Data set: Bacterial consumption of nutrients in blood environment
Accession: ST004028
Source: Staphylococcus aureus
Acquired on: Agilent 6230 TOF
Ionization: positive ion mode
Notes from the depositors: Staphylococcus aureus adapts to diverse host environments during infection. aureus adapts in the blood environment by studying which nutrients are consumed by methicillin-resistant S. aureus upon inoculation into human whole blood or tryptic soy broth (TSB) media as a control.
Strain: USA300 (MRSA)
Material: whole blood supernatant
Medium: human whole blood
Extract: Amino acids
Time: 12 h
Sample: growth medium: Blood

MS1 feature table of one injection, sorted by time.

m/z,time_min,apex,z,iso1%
195.124,11.93,9.0e3,-,-
587.270,11.93,7.9e3,-,-
424.284,11.93,6.8e3,-,-
71.060,11.95,8.1e3,-,-
327.059,11.95,7.9e3,-,-
207.059,11.97,3.6e4,-,-
331.156,11.97,2.1e4,-,-
191.137,11.97,1.5e4,-,-
353.141,11.97,1.3e4,-,-
556.279,11.97,1.2e4,-,-
355.271,11.97,1.1e4,-,-
595.246,11.97,1.0e4,-,-
128.072,11.97,1.0e4,-,-
417.125,11.97,9.9e3,-,-
399.249,11.97,9.7e3,-,-
495.246,11.97,9.1e3,-,-
338.195,11.97,9.0e3,-,-
222.124,11.97,8.3e3,-,-
1002.452,11.97,8.2e3,2,95
227.135,11.97,8.1e3,-,-
677.338,11.97,6.9e3,-,-
999.419,11.97,6.7e3,-,-
516.259,11.98,3.8e4,2,38
611.299,11.98,2.8e4,2,51
505.273,11.98,2.1e4,-,-
863.425,11.98,2.1e4,-,-
527.757,11.98,1.9e4,-,-
499.239,11.98,1.9e4,1,37
513.260,11.98,1.7e4,-,-
375.146,11.98,1.7e4,-,-
543.231,11.98,1.7e4,1,39
210.120,11.98,1.7e4,-,-
535.246,11.98,1.7e4,2,52
619.285,11.98,1.5e4,2,62
524.254,11.98,1.5e4,-,-
477.275,11.98,1.5e4,-,-
695.842,11.98,1.3e4,-,-
779.380,11.98,1.3e4,2,60
703.328,11.98,1.2e4,2,60
1031.508,11.98,1.2e4,1,50
517.257,11.98,1.2e4,-,-
347.140,11.98,1.1e4,-,-
249.122,11.98,1.1e4,-,-
377.179,11.98,1.0e4,-,-
711.317,11.98,9.3e3,-,-
585.245,11.98,9.1e3,-,-
921.424,11.98,9.0e3,-,-
879.399,11.98,8.2e3,-,-
151.129,11.98,8.0e3,-,-
689.317,11.98,8.0e3,-,-
640.286,11.98,7.9e3,-,-
787.368,11.98,7.8e3,2,75
724.321,11.98,7.7e3,-,-
808.361,11.98,7.3e3,-,-
557.254,11.98,7.3e3,-,-
663.236,11.98,7.2e3,-,-
705.288,11.98,7.2e3,-,-
831.319,11.98,7.1e3,-,-
545.246,11.98,7.0e3,-,-
753.304,11.98,7.0e3,-,-
192.078,12.00,4.0e4,-,-
61.054,12.00,2.6e4,-,-
208.053,12.00,1.8e4,-,-
555.292,12.00,1.6e4,-,-
217.155,12.00,1.2e4,-,-
616.289,12.00,1.1e4,-,-
56.050,12.00,1.1e4,-,-
532.242,12.00,8.1e3,-,-
550.238,12.00,7.9e3,-,-
205.156,12.00,6.8e3,-,-
188.139,12.02,1.5e4,-,-
350.328,12.02,1.4e4,-,-
135.108,12.02,1.4e4,-,-
700.317,12.02,1.2e4,-,-
55.053,12.02,1.2e4,-,-
378.199,12.02,1.0e4,-,-
285.122,12.02,9.5e3,-,-
144.117,12.02,7.7e3,-,-
507.233,12.02,7.7e3,-,-
61.030,12.03,3.9e4,-,-
712.410,12.03,2.9e4,1,40
278.214,12.03,2.4e4,-,-
262.183,12.03,2.4e4,-,-
328.288,12.03,1.5e4,-,-
615.325,12.03,1.4e4,-,-
561.237,12.03,1.2e4,-,-
1041.449,12.03,1.2e4,1,58
624.340,12.03,1.0e4,-,-
408.317,12.03,9.2e3,-,-
196.103,12.03,8.6e3,-,-
200.179,12.05,3.6e4,-,-
114.093,12.05,1.7e4,-,-
406.334,12.05,1.4e4,-,-
166.129,12.05,9.2e3,-,-
289.115,12.05,8.6e3,-,-
193.097,12.05,8.5e3,-,-
490.227,12.05,8.2e3,-,-
381.204,12.05,7.7e3,-,-
405.115,12.07,1.7e4,-,-
250.182,12.07,1.6e4,-,-
384.158,12.07,1.6e4,-,-
429.320,12.07,8.2e3,-,-
181.106,12.08,4.0e4,-,-
181.065,12.08,2.9e4,-,-
422.306,12.08,1.4e4,-,-
447.147,12.08,1.2e4,-,-
74.061,12.08,1.1e4,-,-
281.157,12.08,7.7e3,-,-
487.364,12.08,7.4e3,-,-
255.112,12.08,7.4e3,-,-
360.329,12.08,7.0e3,-,-
189.056,12.10,1.8e4,-,-
355.279,12.10,1.4e4,-,-
239.115,12.10,8.5e3,-,-
365.172,12.10,8.2e3,-,-
199.153,12.10,7.9e3,-,-
305.161,12.10,7.8e3,-,-
507.225,12.10,6.7e3,-,-
118.530,12.12,3.4e4,-,-
103.130,12.12,1.5e4,-,-
293.161,12.13,1.2e4,-,-
223.155,12.13,7.3e3,-,-
279.217,12.13,6.8e3,-,-
82.998,12.15,3.1e4,-,-
109.524,12.15,2.6e4,-,-
108.081,12.15,2.6e4,-,-
92.067,12.15,1.6e4,-,-
118.031,12.15,1.4e4,-,-
253.108,12.15,1.2e4,-,-
182.990,12.17,2.8e4,-,-
89.010,12.17,1.7e4,-,-
196.100,12.17,9.5e3,-,-
94.547,12.18,3.7e4,-,-
132.074,12.18,3.7e4,-,-
241.037,12.18,3.0e4,-,-
224.016,12.18,2.3e4,-,-
75.014,12.18,2.2e4,-,-
74.033,12.18,2.0e4,-,-
100.541,12.18,1.6e4,-,-
141.961,12.18,1.4e4,-,-
68.021,12.18,9.7e3,-,-
97.519,12.18,8.0e3,-,-
82.503,12.18,7.9e3,-,-
181.992,12.18,7.8e3,-,-
183.094,12.18,7.5e3,-,-
140.579,12.20,3.0e4,-,-
134.573,12.20,2.4e4,-,-
74.529,12.20,2.0e4,-,-
192.063,12.20,1.9e4,-,-
62.023,12.20,1.1e4,-,-
276.155,12.20,1.0e4,-,-
240.033,12.20,9.1e3,-,-
273.165,12.20,7.4e3,-,-
226.016,12.22,3.5e4,-,-
112.019,12.22,3.1e4,-,-
114.559,12.22,2.9e4,-,-
299.049,12.22,2.6e4,-,-
95.046,12.22,2.6e4,-,-
232.109,12.22,2.3e4,-,-
233.111,12.22,2.1e4,-,-
213.568,12.22,2.0e4,-,-
215.095,12.22,1.9e4,-,-
74.034,12.22,1.8e4,-,-
228.013,12.22,1.4e4,-,-
282.040,12.22,1.3e4,-,-
186.988,12.22,1.2e4,-,-
329.968,12.22,1.1e4,-,-
375.091,12.22,1.1e4,-,-
257.040,12.22,1.0e4,-,-
114.058,12.22,8.2e3,-,-
388.002,12.22,7.2e3,-,-
164.037,12.23,3.2e4,-,-
76.029,12.23,2.5e4,-,-
246.101,12.23,2.3e4,-,-
76.529,12.23,2.1e4,-,-
132.535,12.23,1.5e4,-,-
409.193,12.23,1.2e4,-,-
222.078,12.23,1.2e4,-,-
136.014,12.23,9.0e3,-,-
126.568,12.23,8.2e3,-,-
426.217,12.23,7.5e3,-,-
167.535,12.25,1.8e4,-,-
353.128,12.25,1.7e4,-,-
193.557,12.25,1.4e4,-,-
155.009,12.25,1.0e4,-,-
482.278,12.25,6.8e3,-,-
115.553,12.25,6.8e3,-,-
91.510,12.27,3.6e4,-,-
273.114,12.27,1.3e4,-,-
185.553,12.27,1.2e4,-,-
163.578,12.27,1.1e4,-,-
113.039,12.27,1.1e4,-,-
356.056,12.27,9.7e3,-,-
235.119,12.27,8.3e3,-,-
191.549,12.27,7.9e3,-,-
126.066,12.28,2.4e4,-,-
317.037,12.28,2.2e4,-,-
194.060,12.28,1.2e4,-,-
391.075,12.28,1.1e4,-,-
327.075,12.28,1.1e4,-,-
